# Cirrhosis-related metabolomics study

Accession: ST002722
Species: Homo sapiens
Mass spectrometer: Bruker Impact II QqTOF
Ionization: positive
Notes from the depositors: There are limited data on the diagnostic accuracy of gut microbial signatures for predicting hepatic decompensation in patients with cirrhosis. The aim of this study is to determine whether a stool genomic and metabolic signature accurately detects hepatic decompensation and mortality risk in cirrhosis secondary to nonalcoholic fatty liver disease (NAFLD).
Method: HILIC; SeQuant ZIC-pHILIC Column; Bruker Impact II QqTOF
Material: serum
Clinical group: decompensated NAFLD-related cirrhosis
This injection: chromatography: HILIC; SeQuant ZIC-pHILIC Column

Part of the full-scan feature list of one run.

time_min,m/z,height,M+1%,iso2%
27.73,305.966,5.7e2,-,-
27.75,313.144,9.4e2,-,-
27.75,91.054,6.0e2,-,-
27.76,149.024,1.1e3,-,-
27.76,663.453,4.7e2,-,-
27.76,177.056,7.6e2,-,-
27.76,762.307,5.1e2,-,-
27.76,125.072,4.8e2,-,-
27.76,126.056,5.0e2,-,-
27.77,211.170,1.1e3,-,-
27.77,193.159,7.0e2,-,-
27.78,155.975,7.2e2,-,-
27.78,761.305,9.8e2,-,-
27.78,272.971,5.4e2,-,-
27.80,155.108,8.3e2,-,-
27.80,132.103,4.9e2,-,-
27.81,329.005,8.9e2,-,-
27.84,762.306,6.4e2,-,-
27.86,332.143,6.4e2,-,-
27.86,315.232,5.1e2,-,-
27.87,131.119,5.2e2,-,-
27.88,761.302,1.2e3,-,-
27.88,759.289,7.3e2,-,-
27.88,415.208,5.2e2,-,-
27.91,107.967,1.0e3,-,-
27.91,415.212,6.5e2,-,-
27.93,226.181,4.6e2,-,-
27.96,762.308,5.7e2,-,-
27.96,294.950,5.1e2,-,-
27.96,760.291,4.8e2,-,-
27.96,251.181,4.4e2,-,-
27.97,193.160,7.1e2,-,-
27.97,244.192,4.9e2,-,-
27.98,311.200,8.5e2,-,-
27.98,338.342,1.2e3,-,-
28.07,131.118,5.0e2,-,-
28.07,432.237,4.6e2,-,-
28.08,244.191,4.0e2,-,-
28.09,229.200,1.4e3,-,-
28.09,211.170,1.0e3,-,-
28.09,315.232,7.0e2,-,-
28.11,760.295,5.1e2,-,-
28.12,229.179,5.5e2,-,-
28.12,132.103,5.1e2,-,-
28.14,329.007,5.6e2,-,-
28.15,149.060,4.8e2,-,-
28.17,116.071,4.7e2,-,-
28.18,374.155,4.8e2,-,-
28.19,155.108,7.3e2,-,-
28.20,200.165,1.4e3,-,-
28.23,205.086,7.0e2,-,-
28.25,115.112,8.1e2,-,-
28.25,193.159,5.8e2,-,-
28.26,760.292,4.2e2,-,-
28.29,205.086,5.4e2,-,-
28.30,177.055,5.5e2,-,-
28.30,116.071,5.6e2,-,-
28.30,663.452,5.3e2,-,-
28.32,759.289,9.1e2,-,-
28.32,374.153,6.7e2,-,-
28.32,91.056,4.0e2,-,-
28.33,86.097,7.1e2,-,-
28.35,761.304,1.2e3,-,-
28.35,109.102,5.0e2,-,-
28.37,759.292,7.3e2,-,-
28.39,116.071,4.5e2,-,-
28.41,311.200,8.1e2,-,-
28.41,177.056,7.0e2,-,-
28.41,244.191,5.0e2,-,-
28.44,246.207,1.9e3,-,-
28.46,155.107,7.6e2,-,-
28.46,450.324,4.9e2,-,-
28.46,294.950,7.8e2,-,-
28.46,109.102,4.4e2,-,-
28.48,226.179,4.6e2,-,-
28.49,332.141,1.0e3,-,-
28.53,428.282,6.8e2,-,-
28.53,628.375,5.6e2,-,-
28.54,315.231,1.4e3,-,-
28.54,311.201,1.2e3,-,-
28.54,329.211,5.0e2,-,-
28.56,164.972,1.5e3,-,-
28.56,663.454,5.2e2,-,-
28.58,313.145,7.2e2,-,-
28.58,121.123,6.2e2,-,-
28.59,331.284,4.9e2,-,-
28.62,338.341,1.1e3,-,-
28.62,103.112,8.9e2,-,-
28.62,90.055,7.8e2,-,-
28.62,761.308,5.3e2,-,-
28.62,428.277,4.6e2,-,-
28.63,374.152,7.3e2,-,-
28.63,122.082,5.8e2,-,-
28.64,432.236,6.8e2,-,-
28.65,146.082,5.7e2,-,-
28.65,172.134,4.4e2,-,-
28.66,205.087,4.5e2,-,-
28.66,628.379,4.3e2,-,-
28.68,294.952,7.0e2,-,-
28.70,522.951,6.4e2,-,-
